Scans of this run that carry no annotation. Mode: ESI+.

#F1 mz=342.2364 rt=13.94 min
Product m/z	int
105.0277	0.046
132.0639	0.033
148.1021	0.037
163.1244	0.034
190.0824	0.092
221.2419	0.041
222.0609	0.102
232.2268	0.035
254.2515	0.032
269.1998	0.056
270.2376	0.034
281.3484	0.378
282.2216	0.396
285.1113	0.038
286.3079	0.100
297.2374	0.082
300.3017	0.288
306.1975	0.281
310.3328	0.133
324.2926	1.000
325.3196	0.186
340.2427	0.472

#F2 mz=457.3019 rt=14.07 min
Product m/z	int
98.0956	0.088
128.9535	0.164
146.9810	0.118
149.8960	0.077
156.1381	1.000
157.1411	0.276
198.9646	0.074
199.0722	0.199
299.1640	0.108
355.7857	0.072
410.0172	0.064

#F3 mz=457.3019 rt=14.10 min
Product m/z	int
156.1312	0.038
157.1790	0.040
397.4357	0.058
398.4527	0.037
399.2682	1.000
439.3519	0.173
440.3048	0.056
448.7167	0.054

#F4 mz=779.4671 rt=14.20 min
Product m/z	int
211.1026	0.147
462.4090	0.142
556.3788	0.154
573.4677	0.178
591.5940	0.147
592.7513	0.441
594.6001	0.740
674.0375	0.181
681.6588	0.199
693.8812	0.315
694.7470	0.392
697.1984	0.270
717.4816	0.334
719.2884	0.199
720.3684	0.213
721.7075	0.268
735.3461	0.438
741.4771	0.225
761.1862	0.548
761.9336	0.476
770.3427	0.255
779.4666	1.000

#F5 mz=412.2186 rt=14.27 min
Product m/z	int
257.0896	0.040
313.1522	0.206
355.1499	1.000
356.1578	0.803
369.2146	0.044
412.2202	0.784

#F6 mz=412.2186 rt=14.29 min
Product m/z	int
313.1872	0.094
355.2221	0.351
356.2075	1.000
369.2674	0.130

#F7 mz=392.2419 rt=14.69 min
Product m/z	int
306.1805	0.173
307.1841	0.513
308.1866	0.558
392.2441	1.000

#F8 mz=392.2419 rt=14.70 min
Product m/z	int
224.1168	0.034
289.1812	0.047
290.1695	0.102
306.1992	0.298
307.1815	1.000
308.1656	0.693
309.1457	0.097
363.2777	0.044
364.2838	0.037
374.2822	0.272
392.2435	0.047

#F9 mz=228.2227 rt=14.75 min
Product m/z	int
191.1153	0.066
192.1448	0.066
193.1294	0.500
210.1412	0.120
211.1506	1.000

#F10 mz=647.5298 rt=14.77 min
Product m/z	int
140.0085	0.055
396.2970	0.076
508.4106	0.687
509.5187	0.070
526.5269	0.097
534.4899	0.045
535.4322	1.000
536.4422	0.099
600.5468	0.319
601.6094	0.036
629.5587	0.113

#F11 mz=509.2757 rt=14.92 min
Product m/z	int
377.2396	0.008
381.4236	0.006
396.3548	0.008
421.4082	0.010
424.3251	0.006
427.0384	0.007
433.4602	0.009
449.4590	0.033
451.4071	0.049
453.2977	0.162
454.3477	0.041
463.3145	0.011
465.4464	0.008
466.2149	0.008
467.1028	0.007
473.4903	0.010
477.3207	0.011
490.7987	0.023
491.4233	0.082
492.3977	0.022
500.5867	0.007
509.2832	1.000

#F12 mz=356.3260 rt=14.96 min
Product m/z	int
165.0909	0.032
227.1271	0.031
271.1827	0.035
286.0090	0.055
320.2554	1.000

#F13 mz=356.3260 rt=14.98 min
Product m/z	int
227.0806	0.199
271.2008	0.049
320.2772	1.000
338.3648	0.113
339.3375	0.191

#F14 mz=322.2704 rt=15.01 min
Product m/z	int
137.0958	0.005
305.2473	0.007
322.2704	1.000

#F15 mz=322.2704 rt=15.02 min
Product m/z	int
134.9715	0.044
152.1094	0.044
154.0337	0.051
198.1276	0.068
207.1814	0.042
224.2229	0.106
234.1469	0.069
235.1590	0.065
238.1254	0.074
261.2639	0.055
262.2414	0.105
263.2663	0.076
264.2026	0.053
275.2208	0.053
277.2198	0.046
286.2583	0.055
287.2549	0.095
290.2289	0.078
294.2659	0.049
303.2640	0.158
304.2201	1.000
305.2336	0.619

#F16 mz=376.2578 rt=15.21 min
Product m/z	int
264.0862	0.036
293.2037	0.149
302.2769	0.080
319.1121	0.268
320.1583	1.000
321.1967	0.046
358.2913	0.161
359.2052	0.053

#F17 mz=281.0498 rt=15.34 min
Product m/z	int
97.0628	0.031
111.0578	0.031
122.9863	0.038
149.0522	0.033
151.0670	0.032
165.1394	0.033
179.0946	0.047
221.1618	0.032
223.1632	0.055
225.0716	0.031
245.1602	0.393
246.1796	0.124
262.2883	0.066
263.2020	1.000
264.1974	0.291

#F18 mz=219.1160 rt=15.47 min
Product m/z	int
91.1155	0.443
107.0902	0.185
109.1229	0.183
121.0823	0.219
123.1193	0.264
125.1093	0.075
135.0681	0.329
137.0839	0.107
141.0171	0.255
149.0685	0.824
156.9564	0.053
158.1833	0.056
159.0428	0.058
161.1380	0.267
163.1457	0.813
173.0594	0.207
175.1211	0.089
177.1577	0.375
178.0704	0.514
191.1484	0.325
201.0569	1.000
202.0921	0.210

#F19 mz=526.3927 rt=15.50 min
Product m/z	int
227.1156	0.192
385.2599	0.752
508.3050	0.106
509.3577	1.000

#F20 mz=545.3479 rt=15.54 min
Product m/z	int
101.1169	0.039
184.0730	1.000
185.0775	0.196
189.8884	0.045
260.7148	0.048
260.7689	0.043
324.1590	0.044
386.7843	0.041
467.6881	0.040
510.8650	0.049

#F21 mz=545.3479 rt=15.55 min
Product m/z	int
183.9437	1.000
184.9155	0.117
485.1856	0.079
487.3055	0.043
526.3185	0.275
527.3450	0.659
528.3732	0.039

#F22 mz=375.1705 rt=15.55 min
Product m/z	int
263.0465	0.255
319.1088	1.000
375.1715	0.996

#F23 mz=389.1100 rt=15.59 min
Product m/z	int
123.0719	0.080
185.1049	0.071
219.2362	0.052
245.3051	0.079
247.2147	0.064
255.2394	0.171
261.2495	0.111
273.9662	0.063
277.2966	0.076
287.2318	0.060
305.2359	0.091
307.1128	0.082
329.2377	0.116
331.1826	0.176
332.1971	0.101
333.2429	0.288
343.3746	0.075
345.3157	0.126
357.2468	0.072
361.3577	0.180
371.2929	1.000
372.3976	0.305

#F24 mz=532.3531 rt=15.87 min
Product m/z	int
319.1091	0.133
375.1716	1.000
431.2337	0.265
487.2972	0.035
532.3504	0.087

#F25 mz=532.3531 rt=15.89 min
Product m/z	int
431.2035	0.256
487.2813	1.000

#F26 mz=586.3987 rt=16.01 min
Product m/z	int
431.2248	0.203
486.4001	0.063
487.2963	0.949
489.4647	0.037
525.2621	0.115
526.2719	1.000
527.2950	0.109
528.3809	0.044
530.0789	0.123
531.3256	0.055
544.3220	0.088
545.2886	0.220
546.4218	0.061
551.4443	0.035
558.9724	0.039
563.2723	0.171
568.4897	0.156
569.3353	0.190

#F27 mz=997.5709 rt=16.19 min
Product m/z	int
509.3480	0.589
510.3579	1.000
511.3554	0.645
531.4797	0.037
980.7808	0.052

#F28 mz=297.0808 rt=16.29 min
Product m/z	int
181.1031	0.042
219.0890	0.340
261.1604	0.053
279.2154	0.705
280.2249	0.111
281.0318	1.000

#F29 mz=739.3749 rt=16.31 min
Product m/z	int
252.1801	0.192
468.4332	0.182
487.3593	0.257
488.3122	0.655
531.4238	0.227
540.6771	0.228
545.4105	0.632
600.6246	0.271
619.3846	0.172
641.4958	0.736
654.2794	0.180
655.3247	0.184
661.5366	0.218
663.5317	0.188
677.6129	0.267
679.8586	0.356
681.4739	0.554
682.3353	0.183
694.0612	0.371
695.2205	0.341
721.4403	1.000
722.2811	0.394

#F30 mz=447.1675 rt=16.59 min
Product m/z	int
141.0217	0.037
158.9821	0.041
176.9193	0.050
215.0469	0.104
222.9659	0.111
241.0013	0.055
258.9222	0.169
271.1322	0.168
279.0232	0.241
289.0846	0.041
307.0754	0.030
335.0907	0.907
391.0917	1.000
429.3558	0.059
431.1444	0.053

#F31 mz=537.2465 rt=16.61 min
Product m/z	int
281.0881	0.172
282.1151	0.193
296.9505	0.091
309.3325	0.101
343.4171	0.132
363.3911	0.070
437.3158	0.068
449.5352	0.068
452.1837	0.089
465.5137	0.114
475.4054	0.066
477.3057	0.187
478.7552	0.192
479.3696	0.557
481.1737	0.069
492.8644	0.177
503.1402	0.081
504.2041	0.526
518.6053	0.190
519.5691	0.895
520.2307	1.000
528.3987	0.183

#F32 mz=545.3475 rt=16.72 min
Product m/z	int
104.1068	0.290
105.0332	0.062
109.8717	0.042
128.9547	0.051
178.8630	0.051
184.0729	1.000
185.0770	0.122
230.9086	0.050
251.1579	0.052
303.8481	0.047
310.8063	0.058
335.6838	0.054
385.8123	0.055
390.7177	0.055
409.8492	0.050
411.1765	0.073
455.2086	0.059
459.3282	0.099
475.4529	0.057

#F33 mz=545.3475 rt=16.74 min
Product m/z	int
179.1175	0.049
184.0889	0.152
391.3205	0.039
441.3444	0.083
442.3774	0.050
457.3618	0.075
459.4972	0.366
460.8882	0.044
472.4923	0.039
485.2444	0.676
486.6837	0.096
487.3470	0.078
489.2895	0.155
499.1675	0.060
500.1943	0.074
501.2350	0.115
502.0859	0.103
509.3690	0.079
515.3701	0.062
526.3223	0.135
527.3713	1.000
528.3611	0.153

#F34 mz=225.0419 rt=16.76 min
Product m/z	int
100.9999	0.033
105.0343	0.048
109.1040	0.036
113.1145	0.055
123.1104	0.098
125.0977	0.036
137.0537	0.074
147.0945	0.055
151.1410	0.113
165.1377	0.128
167.1296	0.105
179.1721	0.157
182.1593	0.089
183.1325	0.083
184.0295	0.062
189.1098	0.153
190.2136	0.036
197.1364	0.075
207.1638	1.000
208.1978	0.222
208.9923	0.924
211.0468	0.048

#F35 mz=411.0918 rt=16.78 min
Product m/z	int
217.0524	0.165
256.1749	0.060
289.2496	0.082
299.3427	0.282
309.2841	0.060
337.2853	0.068
339.1951	0.112
351.2836	0.121
353.1574	0.055
354.2883	0.837
355.2266	0.442
366.9788	0.056
369.2925	0.074
375.4289	0.087
376.3716	0.054
379.2974	0.080
392.2712	0.563
393.3020	1.000
394.3836	0.170
395.2908	0.142
396.3441	0.100
402.3969	0.149

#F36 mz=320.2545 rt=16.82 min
Product m/z	int
123.0833	0.109
150.0473	0.053
164.0684	0.054
164.9465	0.113
166.1186	0.068
189.1823	0.051
194.1749	0.050
197.0134	0.217
198.1662	0.343
207.2503	0.055
234.9943	0.156
260.2128	0.064
261.1098	0.057
263.1203	0.251
264.0214	1.000
274.2407	0.052
278.9467	0.076
282.1961	0.087
292.1400	0.049
301.3197	0.136
302.2270	0.938
303.1720	0.240

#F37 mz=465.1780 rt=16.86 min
Product m/z	int
184.1312	0.089
331.1884	0.041
377.1680	0.035
387.2412	0.674
409.1821	0.201
430.4372	0.032
433.2051	1.000
447.4381	0.113
448.4310	0.043

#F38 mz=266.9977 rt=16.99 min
Product m/z	int
109.0249	0.089
111.0744	0.059
123.1030	0.144
141.0822	0.055
149.1268	0.092
151.1437	0.073
155.1061	0.068
165.1802	0.066
169.0903	0.162
179.0581	0.048
183.1700	0.057
193.1965	0.065
195.1848	0.042
197.1511	0.059
207.1296	0.072
209.1522	0.085
211.0713	0.160
221.2308	0.092
225.2127	0.055
231.2404	0.238
248.3112	0.181
249.1988	1.000

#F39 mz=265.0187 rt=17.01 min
Product m/z	int
81.0381	0.034
95.0231	0.048
97.0687	0.048
109.0278	0.050
123.0821	0.061
135.1192	0.085
137.1136	0.033
149.0712	0.093
151.0197	0.070
163.1518	0.042
165.0595	0.067
177.2285	0.040
181.0435	0.040
191.1718	0.045
206.1396	0.205
207.1417	0.065
219.2630	0.069
223.2182	0.037
229.2024	0.115
246.1784	0.348
247.1992	1.000
248.2759	0.053

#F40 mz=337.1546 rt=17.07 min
Product m/z	int
95.1313	0.033
109.0905	0.031
137.0677	0.035
151.1319	0.054
153.1745	0.037
155.1208	0.039
175.0989	0.041
205.1516	0.032
215.1541	0.035
245.1808	0.035
249.3021	0.049
263.2354	0.120
267.2594	0.037
277.2188	0.085
279.2380	0.087
281.2226	0.091
295.2798	0.091
301.3537	0.072
302.1892	0.034
318.0276	0.039
319.2733	1.000
320.2168	0.057

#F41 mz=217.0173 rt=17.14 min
Product m/z	int
95.0997	0.104
107.0132	0.055
109.0828	0.071
111.0823	0.072
115.0792	0.042
119.1301	0.133
121.0025	0.243
129.0515	0.286
133.0578	0.416
135.1359	0.293
137.0418	0.045
147.1203	0.458
155.0359	0.766
156.9912	1.000
158.0894	0.098
161.0349	0.466
173.0739	0.492
175.0334	0.743
175.9594	0.298
189.1907	0.212
194.0573	0.041
199.0309	0.739

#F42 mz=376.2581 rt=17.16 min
Product m/z	int
263.9920	0.045
288.0338	0.035
290.9931	0.052
292.0941	0.047
293.2784	0.316
294.2279	0.065
302.2314	0.131
303.2629	0.030
317.3021	0.046
319.1580	0.239
320.1572	1.000
321.2323	0.056
330.2528	0.063
334.3250	0.033
341.2315	0.064
358.2083	0.498
359.2603	0.276

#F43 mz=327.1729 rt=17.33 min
Product m/z	int
105.0572	0.065
132.9471	0.063
169.1435	0.039
174.9892	0.060
205.0911	0.056
207.0305	1.000
223.0549	0.034
249.1300	0.061
250.9511	0.390
267.1062	0.101
269.1259	0.031
284.2527	0.204
285.2242	0.059
291.2534	0.065
309.1533	0.511
310.1888	0.101

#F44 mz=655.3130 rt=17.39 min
Product m/z	int
181.0260	0.071
283.1093	0.082
313.1199	0.226
369.1826	0.399
487.1282	0.102
543.1906	0.909
599.2530	1.000
655.3154	0.316

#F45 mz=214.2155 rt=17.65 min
Product m/z	int
99.0197	0.063
109.0965	0.116
114.0700	0.331
123.0630	0.205
124.1340	0.040
128.1044	0.079
137.1439	0.061
151.0638	0.080
154.1352	0.255
156.9425	0.141
158.0572	0.493
161.1681	0.105
168.1600	0.049
170.1617	0.096
172.0522	0.405
172.9192	0.055
179.1305	0.532
181.0646	0.057
184.1878	0.082
187.1079	0.046
196.1935	0.762
197.1448	1.000

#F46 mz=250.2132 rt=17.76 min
Product m/z	int
98.1017	0.087
109.0215	0.066
110.0145	0.066
124.1534	0.090
135.0799	0.061
138.1198	0.210
149.9219	0.061
165.1554	0.276
166.1619	0.208
168.1614	0.060
176.1892	0.100
177.1457	0.138
190.0863	0.276
193.1566	0.116
194.1621	0.196
208.1402	0.081
209.0679	0.127
221.1794	0.091
222.1927	0.240
232.1730	0.714
233.1655	1.000
235.0526	0.067

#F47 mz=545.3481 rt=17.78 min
Product m/z	int
295.0725	0.073
407.1149	0.081
433.3378	0.216
441.2693	0.196
442.3019	0.099
460.9732	0.192
468.4796	0.141
481.5703	0.148
485.2395	0.345
486.1777	0.083
487.3188	0.235
489.3634	0.082
499.4275	0.094
500.6714	0.086
501.6859	0.078
502.6510	0.083
509.4115	0.228
510.4579	0.082
513.5085	0.148
527.2413	1.000
528.2772	0.507
528.9746	0.103

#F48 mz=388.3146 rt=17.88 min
Product m/z	int
97.9224	0.062
128.9537	0.172
133.0856	0.195
135.0745	0.099
184.8897	0.098
189.0158	0.069
269.2473	1.000
292.7717	0.095
306.1297	0.086
314.2242	0.090
341.1145	0.079

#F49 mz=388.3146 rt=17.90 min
Product m/z	int
229.1855	0.039
257.2422	0.036
267.2101	0.030
269.2513	0.524
288.2126	0.039
303.0351	0.044
304.2289	0.073
313.9480	0.049
328.2685	0.280
329.2628	0.040
330.1969	0.047
331.0428	0.068
332.1837	0.126
333.1819	0.051
343.1819	0.060
344.2002	0.074
346.2491	0.050
347.1524	0.089
352.4131	0.038
353.2801	0.064
370.2732	0.371
371.2778	1.000

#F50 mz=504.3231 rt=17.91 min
Product m/z	int
128.9535	0.031
363.2884	1.000
375.1712	0.414
431.2336	0.304
487.2969	0.057

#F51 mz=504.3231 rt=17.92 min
Product m/z	int
363.3389	0.563
486.3590	0.132
487.3811	1.000

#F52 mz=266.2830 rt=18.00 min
Product m/z	int
81.0263	0.536
109.0494	0.356
111.1007	0.289
123.1182	0.242
125.0975	0.083
135.0845	0.079
137.0443	0.182
139.1146	0.069
141.0179	0.052
151.1326	0.122
156.1940	0.056
165.0926	0.068
177.2103	0.062
181.0704	0.054
193.0705	0.125
207.2533	0.368
209.1440	0.095
210.2216	0.083
231.2869	0.114
247.2054	0.666
248.1967	1.000
249.1955	0.692

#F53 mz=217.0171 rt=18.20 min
Product m/z	int
81.0580	0.053
95.0844	0.279
107.0842	0.118
111.0365	0.071
119.1096	0.063
120.9795	0.273
129.0740	0.073
133.1079	0.491
135.1060	0.366
144.8752	0.084
147.0434	0.804
149.0909	0.108
155.0399	0.474
156.9912	1.000
159.1230	0.146
161.1795	0.715
173.0871	0.908
174.0600	0.120
175.1002	0.603
176.0395	0.260
189.2367	0.450
199.1088	0.979

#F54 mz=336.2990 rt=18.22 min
Product m/z	int
137.1097	0.079
174.0255	0.053
184.1642	0.053
204.0915	0.049
218.2122	0.071
235.2449	0.059
237.2395	0.067
248.1798	0.049
250.9688	0.081
262.1961	0.063
263.1347	0.077
276.2591	0.109
278.2522	0.055
280.3509	0.145
290.3384	0.070
294.2781	0.059
295.1416	0.051
300.2461	0.115
301.2816	0.086
309.3776	0.052
318.3003	1.000
319.3350	0.375

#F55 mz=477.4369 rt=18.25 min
Product m/z	int
94.9693	0.155
124.9343	0.159
128.9534	0.730
144.1700	0.157
164.9239	0.154
164.9686	0.129
211.0369	0.135
211.7888	0.142
213.1189	0.149
228.9021	0.139
243.1330	0.273
250.2139	1.000
294.9904	0.148
314.2722	0.194
357.1554	0.176
393.0836	0.407
419.2555	0.330
459.3939	0.185

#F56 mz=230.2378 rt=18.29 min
Product m/z	int
58.0664	0.030
72.0916	0.049
74.0546	0.161
86.1077	0.050
88.0654	0.915
89.0312	0.433
100.0678	0.057
102.0425	1.000
103.1256	0.492
116.0552	0.333
117.0768	0.189
126.0651	0.031
128.1104	0.046
144.1516	0.046
145.0277	0.118
150.1301	0.050
159.1261	0.140
164.1982	0.057
173.2114	0.095
187.1628	0.062

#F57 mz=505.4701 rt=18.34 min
Product m/z	int
243.2934	0.080
278.7113	0.169
363.3929	0.200
364.3816	0.092
365.3407	1.000
393.2578	0.152
409.3820	0.107
419.4338	0.152
421.3655	0.178
422.2724	0.155
424.4526	0.084
432.3362	0.099
448.4072	0.311
449.4341	0.169
450.3931	0.163
451.3161	0.163
461.4252	0.124
463.2679	0.132
470.2213	0.112
488.4306	0.611
489.3897	0.790
498.0504	0.085

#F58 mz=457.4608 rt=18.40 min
Product m/z	int
228.2005	0.529
229.1803	1.000
230.1815	0.539
439.2798	0.048

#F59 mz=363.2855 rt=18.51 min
Product m/z	int
89.0620	0.071
120.9872	0.049
123.0916	0.085
133.0581	0.056
149.0522	0.097
165.1580	0.058
177.1557	0.205
195.1387	0.379
205.1095	0.088
219.1941	0.075
247.0945	0.100
257.3158	0.125
279.1458	0.049
281.1526	0.051
291.2477	0.058
303.3279	0.184
305.1973	0.167
307.2056	0.468
321.3159	0.080
327.3009	0.142
345.2802	1.000
346.2747	0.216

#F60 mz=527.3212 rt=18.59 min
Product m/z	int
135.0258	0.061
149.0597	0.041
191.0775	1.000
342.3670	0.037
398.1761	0.642
454.1596	0.661
467.3966	0.042
484.3905	0.036
508.7301	0.069
509.5205	0.402
510.4299	0.944

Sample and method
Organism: Homo sapiens
MS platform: LTQ Orbitrap Velos
Time: 12 hours
Method: lipidomics, positive mode
Material: Calu-3 2B4 cells
Treatment: MERS-CoV expressing RFP infection
Study: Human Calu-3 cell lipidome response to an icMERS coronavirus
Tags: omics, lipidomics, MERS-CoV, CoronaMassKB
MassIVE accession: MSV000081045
